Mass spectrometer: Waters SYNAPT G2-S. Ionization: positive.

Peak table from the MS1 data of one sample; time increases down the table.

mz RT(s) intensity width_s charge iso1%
537.258 848 5.1e2 6 - -
324.144 848 4.5e2 3 - -
843.394 849 5.0e2 4 - -
258.275 849 4.5e2 6 - -
714.301 849 7.6e2 5 - -
787.383 849 4.4e2 4 - -
739.369 849 4.2e2 6 - -
630.269 849 6.9e2 16 - -
501.196 849 5.6e2 4 - -
906.242 849 4.3e2 3 - -
810.406 849 5.4e2 5 - -
870.426 849 4.2e2 3 - -
785.332 850 6.1e2 6 - -
356.110 853 4.7e2 32 - -
701.303 853 6.2e2 10 - -
280.092 853 4.4e2 8 - -
564.261 853 6.7e2 8 - -
701.309 853 6.1e2 7 - -
537.259 853 4.8e2 3 - -
795.392 853 4.9e2 4 - -
241.269 853 4.0e2 5 - -
760.208 854 7.4e2 29 - -
432.172 854 7.3e2 11 - -
599.226 854 5.3e2 7 - -
359.119 854 6.3e2 2 - -
659.238 854 6.2e2 7 - -
487.498 854 5.2e2 16 - -
741.297 854 4.6e2 5 - -
286.306 854 4.5e2 5 - -
715.303 854 4.4e2 5 - -
560.220 854 4.3e2 8 - -
833.228 854 5.5e2 21 - -
556.235 854 4.8e2 14 - -
745.340 855 6.4e2 8 1 56
324.149 855 5.2e2 6 - -
550.242 855 7.6e2 3 - -
684.184 855 7.5e2 3 - -
772.342 855 6.7e2 6 - -
671.323 855 5.9e2 2 - -
834.225 855 5.5e2 13 - -
767.101 855 4.2e2 2 - -
635.298 855 6.7e2 8 - -
208.094 855 6.6e2 3 - -
747.361 855 5.8e2 4 - -
698.325 855 4.3e2 2 - -
324.146 856 5.8e2 8 - -
268.296 856 4.5e2 5 - -
789.391 856 6.0e2 2 - -
753.373 856 4.4e2 4 - -
744.361 856 4.1e2 1 - -
686.189 856 6.4e2 21 - -
906.246 856 5.4e2 3 - -
180.100 856 4.0e2 4 - -
493.225 856 4.5e2 3 - -
356.110 857 4.4e2 5 - -
280.092 857 4.1e2 5 - -
675.322 857 6.9e2 1 - -
400.139 857 5.2e2 4 - -
158.948 857 4.4e2 12 - -
799.399 857 6.1e2 3 - -
715.351 857 5.7e2 3 - -
728.355 857 5.6e2 2 - -
329.103 857 5.3e2 2 - -
687.285 857 4.3e2 2 - -
485.199 857 4.2e2 8 - -
462.182 858 4.8e2 6 - -
422.191 858 4.5e2 3 - -
286.306 858 4.4e2 2 - -
351.151 858 4.1e2 3 - -
480.211 858 4.2e2 2 - -
444.174 858 8.2e2 4 - -
810.407 858 8.0e2 2 - -
834.227 858 6.1e2 3 - -
859.427 858 4.9e2 1 - -
777.379 858 4.8e2 6 - -
715.296 858 4.6e2 12 - -
486.185 858 4.1e2 4 - -
714.306 858 5.9e2 2 - -
717.357 858 5.3e2 2 - -
718.337 858 5.2e2 4 - -
738.368 858 3.9e2 4 - -
730.274 859 5.8e2 3 - -
329.100 859 4.4e2 3 - -
647.295 859 4.7e2 5 - -
710.352 859 4.6e2 6 - -
741.856 859 4.8e2 1 - -
565.263 859 4.6e2 2 - -
502.194 859 4.2e2 5 - -
832.414 859 6.5e2 2 - -
670.819 859 4.5e2 1 - -
675.311 859 4.4e2 5 - -
603.264 860 8.2e2 2 - -
905.439 860 4.6e2 2 - -
701.303 860 7.6e2 6 - -
707.341 860 5.4e2 5 - -
759.193 860 5.0e2 1 - -
326.373 860 4.6e2 2 - -
621.282 860 5.8e2 6 - -
329.105 860 4.8e2 1 - -
576.261 860 4.6e2 16 - -
242.281 860 4.5e2 5 - -
795.389 860 4.0e2 2 - -
788.395 861 5.3e2 7 - -
409.175 861 5.0e2 3 - -
319.127 861 4.4e2 12 - -
630.269 861 8.2e2 13 - -
751.228 861 5.7e2 3 - -
742.339 861 5.4e2 3 - -
741.298 861 4.8e2 4 - -
741.361 861 4.3e2 6 - -
684.195 861 7.4e2 4 - -
258.275 861 5.3e2 13 - -
847.416 861 5.0e2 3 - -
486.184 861 4.6e2 3 - -
906.443 861 4.4e2 3 - -
810.401 861 4.2e2 3 - -
706.338 863 5.4e2 5 - -
648.277 863 5.5e2 6 - -
834.226 863 5.3e2 1 - -
400.135 863 4.8e2 6 - -
775.378 863 4.3e2 3 - -
758.319 863 4.3e2 2 - -
359.118 863 6.3e2 16 - -
752.363 863 5.2e2 3 - -
391.146 864 5.6e2 10 - -
769.378 864 5.1e2 3 - -
505.226 864 4.8e2 13 - -
862.424 864 4.7e2 2 - -
805.387 864 4.6e2 3 - -
506.207 864 5.7e2 4 - -
762.373 864 4.7e2 2 - -
462.186 864 6.3e2 4 - -
533.230 864 5.8e2 6 - -
573.226 864 4.3e2 2 - -
835.220 864 4.0e2 2 - -
821.409 864 6.4e2 2 - -
844.414 864 5.0e2 2 - -
556.233 864 4.5e2 5 - -
833.234 865 4.9e2 4 - -
786.388 865 4.7e2 6 - -
524.218 865 4.1e2 2 - -
801.312 865 4.0e2 4 - -
487.500 865 4.9e2 10 - -
228.086 865 4.6e2 4 - -
356.110 865 4.5e2 13 - -
887.434 865 5.8e2 4 - -
739.374 865 5.8e2 7 - -
648.283 865 5.2e2 18 - -
742.356 865 5.2e2 5 - -
574.239 865 4.4e2 4 - -
206.992 865 6.4e2 31 - -
444.171 865 6.1e2 11 - -
417.163 865 5.6e2 4 - -
789.391 865 4.6e2 2 - -
675.304 865 4.5e2 5 - -
808.374 865 4.0e2 4 - -
309.004 866 4.1e2 2 - -
834.224 867 4.6e2 4 - -
785.335 868 6.3e2 15 - -
280.092 868 4.4e2 4 - -
724.355 868 6.8e2 3 - -
446.128 868 6.5e2 7 - -
817.396 868 4.4e2 3 - -
843.383 868 4.2e2 7 - -
621.281 868 5.5e2 6 - -
668.341 868 4.8e2 6 - -
351.150 868 4.6e2 10 - -
800.396 868 4.5e2 3 - -
707.340 868 4.3e2 2 - -
714.297 869 7.9e2 4 - -
414.158 869 4.6e2 2 - -
533.239 869 4.1e2 4 - -
643.262 869 7.9e2 6 - -
674.298 869 5.5e2 3 - -
745.346 869 5.0e2 3 - -
931.451 869 4.1e2 1 - -
810.405 870 5.6e2 1 - -
280.113 870 5.4e2 3 - -
794.390 870 4.0e2 4 - -
422.188 870 5.9e2 27 - -
556.237 870 5.7e2 8 - -
698.315 870 4.6e2 7 - -
693.338 870 4.3e2 2 - -
296.290 870 4.2e2 3 - -
702.340 870 4.9e2 7 - -
870.424 870 4.7e2 4 - -
268.295 870 4.6e2 5 - -
610.170 870 4.6e2 3 - -
559.234 871 7.7e2 11 - -
307.123 871 6.3e2 8 - -
506.208 871 5.2e2 8 - -
517.164 871 6.5e2 3 - -
671.322 871 5.6e2 5 - -
994.493 871 4.4e2 5 - -
875.414 871 5.0e2 3 - -
728.354 871 4.3e2 3 - -
833.225 872 5.1e2 6 - -
715.344 872 4.8e2 3 - -
745.334 872 4.7e2 3 - -
752.222 872 4.6e2 5 - -
856.371 872 4.3e2 6 - -
764.373 873 5.1e2 3 - -
501.186 873 7.5e2 6 - -
799.398 873 5.0e2 7 - -
696.344 873 4.9e2 3 - -
785.332 873 7.1e2 5 - -
329.103 874 6.1e2 10 - -
362.363 874 4.7e2 26 - -
723.355 874 4.1e2 4 - -
760.204 874 7.1e2 6 - -
701.306 874 6.3e2 5 - -
414.161 874 7.6e2 16 - -
856.415 874 5.7e2 4 - -
242.281 874 3.9e2 6 - -
844.409 875 4.6e2 2 - -
874.437 875 5.1e2 4 - -
810.412 875 4.5e2 2 - -
905.450 875 4.5e2 6 - -
537.259 875 6.1e2 8 - -
444.172 875 6.0e2 19 - -
515.208 875 5.5e2 8 - -
610.175 875 5.2e2 9 - -
761.209 875 4.9e2 2 - -
772.375 875 4.0e2 2 - -
895.442 875 4.0e2 2 - -
715.358 875 5.4e2 2 - -
728.353 875 5.3e2 3 - -
724.347 875 5.1e2 2 - -
670.260 875 4.7e2 3 - -
550.248 876 7.8e2 2 - -
852.427 876 6.3e2 3 - -
684.330 876 5.9e2 3 - -
706.332 876 4.5e2 2 - -
825.419 876 5.7e2 3 - -
816.379 876 5.1e2 11 - -
158.949 876 4.5e2 11 - -
749.370 876 4.3e2 2 - -
430.155 876 7.9e2 6 - -
710.346 876 5.5e2 3 - -
753.371 876 5.1e2 9 - -
359.118 876 4.3e2 18 - -
346.304 876 6.7e2 10 - -
742.361 876 6.0e2 12 - -
785.394 876 5.4e2 4 - -
720.336 876 5.0e2 2 - -
459.471 876 4.6e2 3 - -
790.353 877 4.9e2 2 - -
828.409 877 4.0e2 3 - -
786.382 877 4.6e2 3 - -
551.256 877 4.4e2 4 - -
258.275 877 4.0e2 6 - -
409.176 877 6.9e2 7 - -
681.334 877 5.2e2 2 - -
556.236 877 6.0e2 4 - -
785.335 877 6.0e2 9 - -
621.283 877 5.1e2 15 - -
485.195 877 4.9e2 2 - -
730.272 877 4.0e2 8 - -
739.373 878 4.4e2 2 - -
268.295 878 4.0e2 9 - -
761.207 878 6.8e2 2 - -
170.975 878 6.5e2 8 - -
810.402 878 5.6e2 4 - -
577.245 878 5.4e2 26 - -
732.356 878 5.1e2 3 - -
533.240 878 4.4e2 9 - -
716.354 878 4.3e2 1 - -
725.356 879 5.3e2 2 - -
881.443 879 4.7e2 2 - -
604.274 879 4.6e2 4 - -
326.373 879 4.2e2 17 - -
462.199 879 4.1e2 3 - -
932.453 879 6.2e2 2 - -
241.268 879 5.8e2 9 - -
675.309 879 5.5e2 10 - -
296.291 879 4.7e2 10 - -
859.427 879 5.8e2 1 - -
59.060 879 5.4e2 26 - -
719.314 879 4.9e2 6 - -
817.406 879 4.7e2 2 - -
763.388 879 4.5e2 4 - -
702.306 879 5.8e2 7 - -
616.251 879 4.8e2 3 - -
724.359 879 4.0e2 2 - -
391.151 880 4.9e2 2 - -
462.182 880 4.5e2 9 - -
945.464 880 4.5e2 4 - -
286.306 880 4.4e2 14 - -
648.279 880 5.4e2 4 - -
228.086 880 4.3e2 2 - -
952.473 880 4.1e2 3 - -
435.173 880 6.1e2 25 - -
506.206 880 5.5e2 7 - -
673.333 880 5.2e2 5 - -
800.387 880 4.1e2 2 - -
180.996 880 4.0e2 2 - -
329.104 880 4.7e2 9 - -
432.172 881 7.6e2 20 - -
691.332 881 4.2e2 4 - -
706.338 881 5.2e2 7 - -
391.146 881 4.4e2 5 - -
923.459 881 4.2e2 4 - -
471.174 881 4.1e2 6 - -
374.335 881 5.2e2 12 - -
777.369 881 4.0e2 4 - -
644.263 881 5.6e2 2 - -
326.373 881 5.2e2 1 - -
681.335 881 4.5e2 5 - -
788.389 882 6.0e2 5 - -
824.409 882 5.2e2 9 - -
767.378 884 5.7e2 9 - -
604.274 885 6.6e2 4 - -
745.342 885 6.5e2 10 - -
817.406 885 5.5e2 4 - -
692.013 885 4.8e2 4 - -
630.269 885 7.9e2 6 - -
781.386 885 5.5e2 2 - -
324.144 885 4.9e2 6 - -
881.446 885 4.3e2 3 - -
59.060 885 4.2e2 18 - -
721.357 885 3.9e2 2 - -
659.235 885 5.3e2 13 - -
375.093 886 6.0e2 5 - -
745.352 886 5.4e2 5 - -
746.366 886 4.4e2 7 - -
208.093 886 6.0e2 32 - -
588.194 886 5.9e2 3 - -
576.264 886 5.5e2 2 - -
505.226 886 5.0e2 16 - -
762.368 886 4.4e2 2 - -
904.450 886 5.7e2 2 - -
951.465 886 4.1e2 2 - -
158.949 887 4.5e2 3 - -
822.396 887 4.0e2 3 - -
390.163 887 6.0e2 4 - -
701.307 887 5.3e2 12 - -
892.442 887 4.7e2 3 - -
573.230 887 4.4e2 6 - -
662.318 887 5.7e2 3 - -
524.223 887 4.5e2 2 - -
699.344 887 4.0e2 2 - -
880.437 887 4.0e2 1 1 89
786.386 888 5.6e2 6 - -
687.188 888 4.5e2 3 - -
556.236 888 5.8e2 5 - -
834.224 888 5.7e2 21 - -
309.005 889 4.1e2 8 - -
777.364 889 6.9e2 3 - -
346.126 889 6.1e2 32 - -
564.262 889 5.6e2 13 - -
945.466 889 5.1e2 1 - -
559.234 889 6.6e2 23 - -
506.209 889 5.1e2 17 - -
432.174 889 4.9e2 2 - -
395.185 889 7.4e2 3 - -
706.338 889 4.9e2 2 - -
462.185 889 4.1e2 2 - -
576.266 890 4.8e2 3 - -
761.207 890 4.2e2 6 - -
280.092 890 5.5e2 4 - -
324.149 890 5.3e2 4 - -
999.499 890 4.4e2 3 - -
515.208 890 4.4e2 7 - -
887.435 890 4.1e2 2 - -
630.269 890 8.0e2 8 - -
714.350 890 5.4e2 3 - -
767.883 890 4.3e2 2 - -
391.147 891 5.2e2 8 - -
715.299 891 4.0e2 4 - -
326.372 891 4.9e2 10 - -
309.004 891 4.6e2 8 - -
152.069 891 4.9e2 6 - -
432.171 891 5.4e2 5 - -
768.380 891 4.3e2 2 - -
904.437 892 4.7e2 4 - -
701.306 892 4.4e2 6 - -
611.173 892 5.1e2 6 - -
659.237 892 4.2e2 5 - -
745.340 892 4.1e2 10 - -
675.315 892 4.1e2 3 - -
446.128 893 5.8e2 17 - -
577.243 893 4.6e2 10 - -
462.184 893 4.1e2 14 - -
908.241 893 4.0e2 4 - -
763.377 894 5.6e2 2 - -
409.174 894 4.9e2 9 - -
375.091 894 4.2e2 2 - -
833.216 894 4.0e2 4 - -
732.356 894 4.3e2 2 - -
206.992 894 6.4e2 1 - -
746.342 894 4.8e2 2 - -
268.296 894 4.1e2 4 - -
714.297 895 7.8e2 8 - -
533.236 895 6.2e2 2 - -
390.162 895 6.6e2 7 - -
241.268 895 4.9e2 14 - -
776.374 895 5.1e2 2 - -
604.278 895 4.8e2 2 - -
576.266 895 4.0e2 3 - -
329.100 896 4.2e2 5 - -
